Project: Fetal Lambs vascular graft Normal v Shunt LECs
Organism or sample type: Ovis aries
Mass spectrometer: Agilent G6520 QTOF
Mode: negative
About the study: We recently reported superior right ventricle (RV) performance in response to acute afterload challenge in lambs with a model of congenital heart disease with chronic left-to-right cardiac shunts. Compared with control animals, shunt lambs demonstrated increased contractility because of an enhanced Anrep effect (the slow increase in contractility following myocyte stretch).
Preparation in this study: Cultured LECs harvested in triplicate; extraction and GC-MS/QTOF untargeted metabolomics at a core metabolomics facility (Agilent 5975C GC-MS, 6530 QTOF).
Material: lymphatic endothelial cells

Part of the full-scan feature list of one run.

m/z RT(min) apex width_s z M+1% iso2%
248.985 14.02 7.7e3 25 - - -
255.247 14.06 4.6e3 14 - - -
207.081 14.06 2.8e3 25 - - -
172.968 14.07 9.9e3 14 - - -
154.957 14.09 9.0e3 14 - - -
232.937 14.16 4.0e3 14 - - -
136.945 14.16 2.5e3 25 - - -
157.133 14.34 5.4e3 25 - - -
283.278 14.34 2.4e3 7 - - -
232.937 14.36 4.5e3 7 - - -
232.937 14.54 5.0e3 6 - - -
154.957 14.56 8.1e3 6 - - -
248.985 14.56 7.1e3 6 - - -
248.985 14.87 8.6e3 66 - - -
154.957 14.97 9.0e3 66 - - -
172.968 14.99 1.1e4 66 - - -
175.054 15.11 7.5e3 66 - - -
306.092 15.16 9.0e3 20 1 13 -
232.937 15.21 6.2e3 66 - - -
283.280 15.24 2.4e3 66 - - -
292.906 15.44 3.0e3 64 - - -
207.081 15.51 2.8e3 59 - - -
194.919 15.64 3.7e3 30 - - -
136.945 15.64 2.7e3 66 - - -
157.133 15.66 5.9e3 66 - - -
165.030 15.79 3.9e3 15 1 15 -
117.027 15.97 2.6e4 8 1 6 -
139.010 15.97 4.3e3 8 - - -
712.231 16.16 5.5e3 5 1 27 9
154.972 16.16 3.9e3 7 - - -
183.023 16.16 2.5e3 8 - - -
696.235 16.16 2.5e3 6 - - -
229.046 16.19 5.6e4 11 1 6 -
139.003 16.19 8.1e3 7 - - -
401.082 16.21 2.4e4 9 - - -
423.067 16.21 2.8e3 10 - - -
119.036 16.21 2.4e3 12 - - -
307.033 16.21 2.4e3 6 1 15 -
271.004 16.21 2.4e3 9 - - -
171.032 16.22 8.5e4 9 1 4 -
343.069 16.22 1.4e4 9 - - -
78.972 16.22 3.5e3 13 - - -
343.062 16.24 1.3e4 7 - - -
249.010 16.24 6.5e3 11 - - -
165.044 16.24 5.3e3 10 - - -
121.048 16.27 7.2e3 13 1 10 -
289.048 16.37 8.8e4 8 1 9 3
357.007 16.37 1.9e4 6 1 10 8
555.106 16.37 7.0e3 5 - - -
579.098 16.37 4.9e3 6 1 18 -
199.012 16.37 4.1e3 6 - - -
378.990 16.37 2.7e3 8 - - -
387.019 16.39 1.8e4 8 - - -
118.950 16.42 4.1e3 9 - - -
782.168 16.42 3.5e3 9 - - -
174.950 16.42 3.5e3 8 - - -
409.001 16.42 2.5e3 9 - - -
255.247 16.44 4.6e3 8 - - -
455.117 16.44 2.6e3 12 - - -
175.054 16.57 6.6e3 49 1 14 -
346.073 16.71 2.4e5 13 1 12 2
368.056 16.71 1.5e4 13 1 13 -
693.148 16.71 1.5e4 9 1 31 7
424.053 16.71 3.7e3 13 - - -
134.055 16.71 3.0e3 14 - - -
77.046 16.72 1.1e4 19 1 7 -
715.130 16.72 3.3e3 11 - - -
512.104 16.72 2.8e3 9 - - -
121.038 16.76 1.6e5 18 1 8 1
165.029 16.76 1.2e5 18 1 10 2
187.012 16.77 3.6e3 14 - - -
157.133 16.86 5.7e3 49 1 12 -
172.968 16.99 8.5e3 44 - - -
154.957 16.99 6.6e3 43 - - -
255.247 17.09 5.1e3 40 - - -
166.049 17.21 2.6e3 7 - - -
121.037 17.31 3.7e4 6 - - -
166.032 17.31 3.1e3 6 - - -
157.134 17.32 5.0e3 6 - - -
207.081 17.32 2.5e3 6 - - -
175.053 17.36 6.2e3 6 1 14 -
77.046 17.36 2.5e3 7 - - -
232.937 17.36 2.4e3 6 - - -
255.247 17.52 4.6e3 32 - - -
248.986 17.52 4.1e3 17 - - -
725.141 17.62 1.1e4 10 1 24 -
362.069 17.64 2.4e5 13 1 12 3
384.051 17.64 2.0e4 13 - - -
440.049 17.64 9.9e3 13 1 19 8
747.123 17.64 3.4e3 10 1 32 -
400.025 17.64 2.8e3 14 - - -
518.028 17.69 4.4e3 14 - - -
385.053 17.69 2.4e3 14 1 20 -
77.046 17.74 2.5e3 43 - - -
207.081 17.74 2.4e3 29 - - -
136.945 17.89 2.7e3 45 - - -
292.906 17.89 2.4e3 23 1 31 -
166.033 17.92 2.5e3 46 - - -
784.181 18.02 4.5e3 14 1 34 -
175.053 18.04 6.5e3 89 - - -
172.968 18.09 1.1e4 89 - - -
232.937 18.09 3.5e3 30 - - -
154.957 18.11 9.0e3 62 - - -
248.985 18.12 3.5e3 68 - - -
157.133 18.21 5.9e3 89 1 12 -
316.990 18.26 4.1e3 13 - - -
379.009 18.27 2.3e4 11 1 14 10
378.012 18.27 6.3e3 11 - - -
456.988 18.27 4.4e3 10 1 20 -
255.247 18.27 4.3e3 56 - - -
312.988 18.27 3.0e3 10 - - -
275.032 18.29 1.7e5 10 1 7 2
297.015 18.29 1.6e4 11 1 10 -
551.065 18.29 1.4e4 9 1 13 5
134.045 18.29 4.4e3 10 - - -
573.049 18.29 3.8e3 8 1 19 -
197.051 18.31 1.2e5 14 1 1 2
116.033 18.31 1.9e4 14 - - -
301.029 18.31 8.9e3 14 - - -
300.031 18.31 2.8e3 14 - - -
417.117 18.31 2.5e3 11 - - -
196.048 18.34 3.1e3 14 - - -
179.040 18.34 2.4e3 11 - - -
191.031 18.47 2.0e5 14 1 6 2
173.019 18.47 2.7e4 14 1 10 -
117.027 18.47 8.3e3 14 1 8 -
213.012 18.47 5.6e3 12 - - -
390.054 18.47 4.9e3 10 - - -
391.052 18.49 1.9e4 10 1 16 6
129.028 18.49 8.5e3 14 1 7 -
111.016 18.49 7.0e3 15 1 11 -
155.007 18.49 6.3e3 13 1 11 -
147.038 18.49 4.5e3 14 - - -
294.011 18.52 3.1e3 12 - - -
780.056 18.52 2.6e3 12 1 20 17
742.100 18.56 1.8e5 11 1 26 7
620.046 18.56 6.5e4 11 1 21 6
764.081 18.56 1.8e4 11 1 26 8
295.009 18.56 1.1e4 16 1 15 -
309.523 18.56 7.2e3 12 2 21 -
642.028 18.56 2.8e3 12 1 23 -
753.092 18.56 2.5e3 9 2 50 -
372.989 18.61 8.4e3 23 1 16 14
207.081 18.62 2.6e3 53 - - -
928.098 18.64 3.7e3 7 1 24 12
379.010 18.67 4.2e3 21 1 16 -
394.944 18.69 4.6e3 7 1 12 -
371.993 18.69 2.6e3 25 - - -
184.996 18.71 5.8e4 19 1 4 2
370.996 18.71 1.7e4 8 - - -
206.979 18.71 8.7e3 11 - - -
392.976 18.71 3.1e3 8 - - -
226.954 18.72 9.4e3 11 1 10 16
366.955 18.72 5.4e3 11 - - -
288.973 18.72 3.4e3 9 - - -
444.934 18.72 2.4e3 10 1 30 -
304.936 18.74 2.5e3 9 - - -
262.976 18.87 8.6e3 12 - - -
340.958 18.87 7.7e3 14 1 13 15
418.937 18.87 3.2e3 14 1 28 24
166.986 18.89 2.5e3 9 - - -
336.915 19.07 2.6e3 8 - - -
165.029 19.09 1.9e4 8 - - -
175.054 19.09 6.7e3 8 - - -
232.937 19.09 3.2e3 8 - - -
172.968 19.11 1.2e4 8 - - -
255.246 19.11 3.8e3 8 - - -
197.051 19.11 3.4e3 8 - - -
157.133 19.14 5.5e3 8 - - -
78.972 19.22 1.4e4 10 - - -
148.986 19.22 7.3e3 9 - - -
157.146 19.22 5.3e3 9 1 10 -
156.960 19.22 4.4e3 9 - - -
207.099 19.22 2.6e3 8 - - -
166.999 19.24 3.8e4 9 - - -
322.946 19.34 8.5e3 11 1 18 11
346.074 19.34 3.3e3 10 - - -
463.999 19.34 3.1e3 12 - - -
158.935 19.34 2.5e3 11 - - -
426.043 19.36 2.6e5 11 1 12 3
441.061 19.36 2.4e4 11 - - -
448.023 19.36 2.1e4 12 1 16 6
504.021 19.36 1.0e4 12 1 19 7
440.061 19.36 5.1e3 12 - - -
853.087 19.36 4.6e3 11 1 37 -
408.029 19.36 3.2e3 11 - - -
400.925 19.36 3.2e3 13 1 23 22
234.927 19.36 2.6e3 13 - - -
191.031 19.44 4.2e3 20 - - -
197.051 19.44 2.9e3 20 - - -
121.038 19.52 2.0e4 20 1 9 -
172.968 19.52 1.4e4 20 - - -
255.247 19.52 4.2e3 20 - - -
154.957 19.54 1.0e4 20 - - -
396.884 19.54 3.6e3 11 - - -
292.906 19.56 3.2e3 13 - - -
232.937 19.57 3.8e3 14 - - -
336.915 19.57 3.0e3 15 - - -
191.031 19.67 2.4e3 29 - - -
165.029 19.71 1.5e4 34 - - -
